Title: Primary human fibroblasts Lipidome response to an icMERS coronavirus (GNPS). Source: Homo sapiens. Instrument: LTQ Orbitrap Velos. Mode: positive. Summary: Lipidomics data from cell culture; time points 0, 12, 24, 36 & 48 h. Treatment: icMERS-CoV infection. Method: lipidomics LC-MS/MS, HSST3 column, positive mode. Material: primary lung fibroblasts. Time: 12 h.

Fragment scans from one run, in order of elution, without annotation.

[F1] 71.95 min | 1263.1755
strong (>30%): 652.622 1203.371 1245.307
medium (5-30%): 636.773 638.647 680.676 979.047 1147.257 1201.516 1205.238 1217.517 1219.453 1233.032 1246.362

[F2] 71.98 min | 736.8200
strong (>30%): 184.073
medium (5-30%): 106.906 111.117 130.882 185.078 203.141 282.315 300.327 353.244 356.390 357.392 367.170 454.528 680.732

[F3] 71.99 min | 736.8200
strong (>30%): 719.865
medium (5-30%): 680.868 718.961
weak (<5%): 701.745 718.057

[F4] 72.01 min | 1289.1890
strong (>30%): 487.439 638.641 652.573 653.685 680.782 1089.351 1090.107 1271.502 1272.355
medium (5-30%): 543.286 682.777 725.429 1022.760 1229.195

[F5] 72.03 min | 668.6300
strong (>30%): 369.412 370.390 371.395 650.669
medium (5-30%): 311.351 608.676 632.568 633.791 650.017 651.638
weak (<5%): 283.133 540.517 594.672 610.537

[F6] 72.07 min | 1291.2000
strong (>30%): 680.751 1273.472
medium (5-30%): 652.801 666.730 681.847 708.753 931.225 1091.095 1191.516 1219.363 1229.450 1231.462 1256.405 1274.410

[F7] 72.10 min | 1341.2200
strong (>30%): 734.863 736.741 737.751 764.768 1323.536
medium (5-30%): 714.804 735.646 739.143 740.860 757.824 1049.075 1281.260 1306.739 1324.427

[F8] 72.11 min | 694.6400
strong (>30%): 369.390 370.393 371.377 676.538 677.782
medium (5-30%): 327.292 356.408 357.429 630.817
weak (<5%): 566.840 636.647 659.702

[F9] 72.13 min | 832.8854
strong (>30%): 797.918
medium (5-30%): 355.079 759.056 779.969 814.981 815.980
weak (<5%): 798.840

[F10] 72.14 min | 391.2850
strong (>30%): 149.071 279.189
medium (5-30%): 71.094 113.131 167.042 261.053 373.368

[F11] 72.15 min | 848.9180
strong (>30%): 549.490 575.641 577.581 813.997 831.066 831.982
medium (5-30%): 551.560 603.630 635.597 796.070 813.087 830.445
weak (<5%): 773.136 788.834

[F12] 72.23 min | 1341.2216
strong (>30%): 708.895 734.911 736.778 1325.479
medium (5-30%): 636.782 706.876 708.228 709.790 735.906 737.790 739.775 765.717 766.888 792.099
